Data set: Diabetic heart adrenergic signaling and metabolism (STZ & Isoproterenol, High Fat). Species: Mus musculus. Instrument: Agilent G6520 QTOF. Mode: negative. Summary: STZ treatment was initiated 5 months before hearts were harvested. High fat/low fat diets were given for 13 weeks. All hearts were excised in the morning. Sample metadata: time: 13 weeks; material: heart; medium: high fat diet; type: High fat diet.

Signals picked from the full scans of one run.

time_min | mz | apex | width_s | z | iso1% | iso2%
10.99 | 322.063 | 1.8e4 | 12 | 1 | 20 | 7
10.99 | 438.155 | 6.4e3 | 12 | 1 | 28 | -
10.99 | 276.049 | 6.4e3 | 11 | 1 | 11 | 41
10.99 | 88.035 | 5.2e3 | 12 | - | - | -
10.99 | 452.159 | 5.1e3 | 12 | 1 | 36 | 11
10.99 | 549.155 | 4.5e3 | 8 | 1 | 30 | 14
11.01 | 239.103 | 4.8e3 | 20 | - | - | -
11.11 | 309.099 | 2.2e4 | 11 | 1 | 13 | 7
11.17 | 128.027 | 5.0e4 | 10 | 1 | 7 | -
11.19 | 150.008 | 4.9e3 | 11 | - | - | -
11.19 | 774.508 | 4.6e3 | 63 | - | - | -
11.31 | 469.082 | 9.8e3 | 36 | - | - | -
11.31 | 451.073 | 4.8e3 | 46 | - | - | -
11.34 | 773.505 | 8.9e3 | 64 | - | - | -
11.44 | 131.074 | 5.1e3 | 27 | 1 | 8 | -
11.46 | 173.094 | 1.5e4 | 27 | - | - | -
11.52 | 217.072 | 1.3e4 | 12 | - | - | -
11.66 | 818.559 | 4.7e3 | 135 | - | - | -
11.84 | 225.088 | 2.4e4 | 17 | 1 | 12 | -
11.89 | 151.017 | 1.2e5 | 15 | 1 | 7 | 1
11.89 | 108.013 | 6.7e3 | 14 | 1 | 9 | -
12.24 | 135.022 | 7.6e4 | 10 | 1 | 5 | 2
12.24 | 279.040 | 8.6e3 | 7 | 1 | 10 | -
12.24 | 381.069 | 6.6e3 | 9 | 1 | 15 | -
12.43 | 245.031 | 3.8e4 | 10 | 1 | 7 | -
12.48 | 145.089 | 2.7e4 | 30 | 1 | 10 | -
12.57 | 286.047 | 1.0e4 | 10 | 1 | 9 | -
12.63 | 108.895 | 4.6e3 | 119 | - | - | -
12.73 | 59.010 | 8.7e3 | 120 | - | - | -
12.85 | 220.876 | 1.1e4 | 112 | - | - | -
12.97 | 236.849 | 1.3e4 | 93 | - | - | -
13.03 | 154.910 | 5.9e3 | 96 | - | - | -
13.05 | 138.933 | 4.6e3 | 132 | - | - | -
13.35 | 324.079 | 7.4e3 | 11 | - | - | -
13.81 | 167.011 | 1.6e4 | 10 | - | - | -
13.94 | 225.942 | 4.8e3 | 7 | - | - | -
13.96 | 169.976 | 3.1e4 | 9 | 1 | 6 | 9
13.96 | 154.003 | 1.3e4 | 9 | 1 | 7 | -
13.96 | 362.946 | 5.7e3 | 7 | - | - | -
13.96 | 378.923 | 5.7e3 | 5 | 1 | 14 | 25
13.98 | 114.997 | 1.3e4 | 11 | 1 | 6 | -
13.98 | 340.967 | 4.9e3 | 6 | 1 | 14 | 19
13.99 | 132.022 | 2.1e5 | 9 | 1 | 5 | 1
13.99 | 303.010 | 2.0e4 | 7 | 1 | 10 | 10
13.99 | 287.036 | 9.1e3 | 7 | 1 | 11 | -
14.01 | 114.013 | 6.6e3 | 9 | - | - | -
14.03 | 354.982 | 1.2e4 | 8 | 1 | 11 | 18
14.03 | 376.961 | 8.4e3 | 8 | 1 | 15 | -
14.03 | 339.007 | 8.0e3 | 9 | 1 | 12 | -
14.03 | 392.938 | 7.5e3 | 6 | 1 | 14 | 26
14.04 | 317.025 | 3.7e4 | 8 | 1 | 12 | 10
14.04 | 301.051 | 1.5e4 | 8 | 1 | 13 | -
14.09 | 129.028 | 7.6e3 | 11 | 1 | 13 | -
14.11 | 146.038 | 7.7e5 | 11 | 1 | 6 | 1
14.11 | 331.041 | 1.0e5 | 9 | 1 | 11 | 9
14.11 | 128.028 | 1.0e5 | 12 | - | - | -
14.11 | 102.050 | 9.1e4 | 11 | 1 | 8 | -
14.11 | 183.992 | 5.8e4 | 16 | 1 | 7 | -
14.11 | 575.981 | 5.2e3 | 10 | 1 | 19 | -
14.13 | 315.067 | 3.9e4 | 10 | 1 | 12 | -
14.13 | 368.995 | 3.6e4 | 11 | 1 | 14 | 17
14.13 | 168.018 | 2.6e4 | 16 | - | - | -
14.13 | 353.021 | 2.6e4 | 11 | 1 | 12 | -
14.13 | 390.976 | 2.0e4 | 12 | 1 | 15 | -
14.13 | 406.950 | 1.8e4 | 12 | 1 | 15 | 25
14.13 | 375.003 | 7.1e3 | 12 | 1 | 14 | -
14.14 | 337.048 | 4.7e3 | 12 | 1 | 13 | -
14.16 | 185.991 | 5.0e3 | 16 | - | - | -
14.18 | 241.950 | 4.6e3 | 19 | - | - | -
14.19 | 239.956 | 5.3e3 | 18 | 1 | 7 | -
14.19 | 257.922 | 5.1e3 | 19 | - | - | -
14.34 | 236.849 | 6.7e3 | 46 | - | - | -
14.42 | 220.876 | 7.0e3 | 70 | - | - | -
14.47 | 419.047 | 4.6e3 | 38 | - | - | -
14.49 | 428.009 | 5.2e3 | 9 | 1 | 22 | -
14.51 | 540.033 | 7.8e3 | 11 | 1 | 21 | 8
14.52 | 138.933 | 5.0e3 | 125 | - | - | -
15.17 | 239.022 | 8.9e3 | 9 | 1 | 8 | 7
15.52 | 445.035 | 1.6e4 | 11 | 1 | 16 | 5
15.75 | 168.033 | 5.4e3 | 23 | - | - | -
15.77 | 306.062 | 1.4e5 | 27 | 1 | 13 | -
15.77 | 272.075 | 7.8e3 | 27 | 1 | 16 | -
15.78 | 328.043 | 1.0e4 | 29 | 1 | 16 | 8
15.82 | 344.017 | 1.3e4 | 30 | - | - | -
15.83 | 308.061 | 9.0e3 | 28 | - | - | -
16.38 | 140.003 | 9.3e3 | 14 | - | - | -
17.96 | 154.937 | 5.9e3 | 214 | - | - | -
18.30 | 425.063 | 8.1e3 | 12 | 1 | 20 | 13
18.39 | 232.913 | 2.0e4 | 110 | - | - | -
18.40 | 208.923 | 4.9e3 | 105 | - | - | -
18.47 | 286.898 | 7.2e3 | 104 | - | - | -
18.49 | 318.062 | 3.3e4 | 20 | 1 | 17 | 7
18.65 | 224.011 | 5.1e4 | 9 | 1 | 9 | 6
18.65 | 123.999 | 1.6e4 | 9 | - | - | -
18.80 | 613.116 | 8.8e3 | 9 | 1 | 24 | 7
18.80 | 218.056 | 4.5e3 | 9 | 1 | 24 | -
18.85 | 174.031 | 6.5e4 | 8 | 1 | 13 | 2
18.85 | 130.042 | 1.5e4 | 8 | 1 | 7 | -
18.90 | 606.050 | 4.4e4 | 9 | 1 | 21 | 6
18.90 | 628.032 | 5.7e3 | 10 | - | - | -
18.95 | 147.021 | 2.2e4 | 7 | 1 | 8 | -
18.95 | 129.011 | 7.9e3 | 7 | - | - | -
18.97 | 399.082 | 3.0e4 | 8 | 1 | 17 | 7
19.05 | 135.020 | 2.0e4 | 11 | 1 | 7 | 58
19.05 | 349.006 | 6.1e3 | 8 | 1 | 13 | -
19.07 | 275.008 | 1.3e5 | 10 | 1 | 10 | 3
19.07 | 274.011 | 3.1e4 | 11 | - | - | -
19.08 | 133.006 | 2.4e5 | 15 | 1 | 5 | -
19.08 | 114.996 | 8.9e4 | 15 | 1 | 5 | -
19.08 | 71.009 | 2.0e4 | 14 | 1 | 4 | -
19.08 | 308.977 | 1.1e4 | 11 | 1 | 17 | 13
19.08 | 279.021 | 1.0e4 | 11 | 1 | 8 | -
19.08 | 119.022 | 6.9e3 | 9 | - | - | -
19.10 | 159.001 | 5.3e3 | 11 | - | - | -
19.15 | 236.976 | 1.3e4 | 24 | 1 | 12 | -
19.28 | 582.038 | 5.7e3 | 8 | 1 | 19 | 8
19.30 | 560.057 | 4.6e4 | 9 | 1 | 19 | 5
19.32 | 314.950 | 9.4e3 | 25 | - | - | -
19.33 | 243.016 | 7.0e3 | 10 | 1 | 10 | -
19.35 | 96.963 | 1.3e4 | 21 | - | - | -
19.35 | 138.970 | 8.7e3 | 18 | - | - | -
19.35 | 459.011 | 8.2e3 | 7 | - | - | -
19.35 | 384.952 | 6.0e3 | 10 | 1 | 16 | -
19.35 | 270.953 | 5.0e3 | 4 | - | - | -
19.38 | 401.007 | 2.8e4 | 8 | 1 | 10 | -
19.42 | 170.996 | 1.7e5 | 10 | 1 | 4 | -
19.42 | 343.004 | 5.1e4 | 8 | 1 | 8 | 3
19.42 | 192.977 | 6.5e3 | 11 | - | - | -
19.42 | 364.985 | 5.1e3 | 8 | 1 | 10 | -
19.43 | 529.081 | 9.1e3 | 10 | 1 | 18 | -
19.43 | 212.951 | 8.5e3 | 12 | 1 | 11 | 13
19.43 | 248.970 | 8.1e3 | 11 | 1 | 14 | -
19.43 | 78.953 | 4.5e3 | 14 | - | - | -
19.45 | 784.120 | 4.3e4 | 13 | 1 | 34 | 9
19.45 | 326.945 | 2.2e4 | 12 | 1 | 17 | 13
19.48 | 265.029 | 1.4e4 | 9 | - | - | -
19.48 | 431.017 | 1.2e4 | 8 | 1 | 12 | 6
19.48 | 172.998 | 5.6e3 | 11 | - | - | -
19.51 | 289.018 | 6.2e3 | 11 | 1 | 12 | -
19.53 | 357.072 | 5.7e4 | 28 | 1 | 15 | 6
19.53 | 489.021 | 1.2e4 | 7 | 1 | 16 | -
19.55 | 259.009 | 1.1e5 | 11 | 1 | 8 | -
19.55 | 228.999 | 8.3e4 | 10 | 1 | 6 | 2
19.55 | 210.989 | 1.0e4 | 10 | - | - | -
19.55 | 519.030 | 8.6e3 | 8 | 1 | 19 | -
19.55 | 435.047 | 5.6e3 | 18 | - | - | -
19.56 | 198.989 | 4.5e3 | 10 | - | - | -
19.58 | 382.083 | 3.3e4 | 9 | 1 | 20 | 4
19.65 | 309.086 | 1.5e4 | 10 | 1 | 16 | 7
19.71 | 709.083 | 5.0e3 | 7 | 1 | 32 | 21
19.73 | 322.029 | 7.6e3 | 8 | - | - | -
19.76 | 304.046 | 7.9e3 | 11 | - | - | -
19.78 | 611.120 | 1.6e5 | 11 | 1 | 25 | 13
19.78 | 323.013 | 4.5e4 | 9 | 1 | 11 | 4
19.78 | 633.101 | 1.9e4 | 12 | 1 | 29 | 17
19.78 | 306.060 | 1.4e4 | 22 | 1 | 13 | -
19.78 | 649.075 | 8.2e3 | 12 | 1 | 26 | 21
19.80 | 305.053 | 1.3e4 | 13 | 2 | 24 | -
19.83 | 288.933 | 6.7e3 | 8 | - | - | -
19.91 | 232.912 | 1.6e4 | 14 | - | - | -
19.91 | 154.938 | 5.6e3 | 35 | - | - | -
19.91 | 286.898 | 5.2e3 | 14 | - | - | -
20.06 | 403.997 | 1.1e4 | 12 | 1 | 14 | -
20.08 | 383.994 | 9.4e3 | 14 | 1 | 16 | 14
20.09 | 368.021 | 2.4e4 | 13 | 1 | 14 | 3
20.11 | 361.058 | 2.3e4 | 13 | - | - | -
20.11 | 501.990 | 1.9e4 | 11 | 1 | 24 | -
20.11 | 715.074 | 1.7e4 | 10 | 1 | 25 | -
20.11 | 406.000 | 1.1e4 | 13 | 1 | 21 | 9
20.11 | 708.110 | 7.0e3 | 11 | 1 | 16 | -
20.11 | 210.989 | 6.4e3 | 13 | - | - | -
20.11 | 579.972 | 5.1e3 | 8 | 1 | 27 | -
20.13 | 346.041 | 6.7e5 | 13 | 1 | 12 | 2
20.13 | 693.093 | 1.1e5 | 10 | 1 | 26 | 6
20.13 | 424.015 | 2.2e4 | 12 | 1 | 18 | -
20.13 | 134.039 | 9.1e3 | 14 | 1 | 9 | -
20.13 | 731.048 | 7.1e3 | 10 | 1 | 24 | 13
20.13 | 704.125 | 5.5e3 | 10 | 1 | 29 | -
20.16 | 558.043 | 3.6e4 | 65 | 1 | 19 | -
20.18 | 465.995 | 1.6e4 | 7 | 1 | 16 | 4
20.18 | 481.969 | 5.6e3 | 7 | - | - | -
20.19 | 444.014 | 5.8e4 | 7 | 1 | 14 | -
20.19 | 563.964 | 7.4e3 | 7 | 1 | 13 | -
20.23 | 112.930 | 3.0e4 | 8 | - | - | -
20.31 | 198.907 | 9.3e3 | 35 | - | - | -
20.33 | 176.926 | 1.1e4 | 29 | - | - | -
20.33 | 194.935 | 5.2e3 | 30 | - | - | -
20.34 | 216.917 | 1.7e4 | 31 | - | - | -
20.34 | 236.891 | 1.6e4 | 38 | - | - | -
20.36 | 334.864 | 6.6e3 | 28 | - | - | -
20.39 | 232.893 | 4.8e3 | 20 | - | - | -
20.41 | 174.937 | 1.2e4 | 51 | - | - | -
20.41 | 314.877 | 8.6e3 | 20 | - | - | -
20.41 | 78.953 | 4.6e3 | 51 | - | - | -
20.56 | 254.901 | 8.8e3 | 39 | - | - | -
20.58 | 296.857 | 7.6e3 | 37 | - | - | -
20.87 | 294.867 | 6.2e3 | 27 | - | - | -
20.89 | 312.877 | 9.7e3 | 23 | 1 | 19 | -
20.91 | 234.902 | 1.6e4 | 35 | - | - | -
20.92 | 252.911 | 6.1e3 | 33 | - | - | -
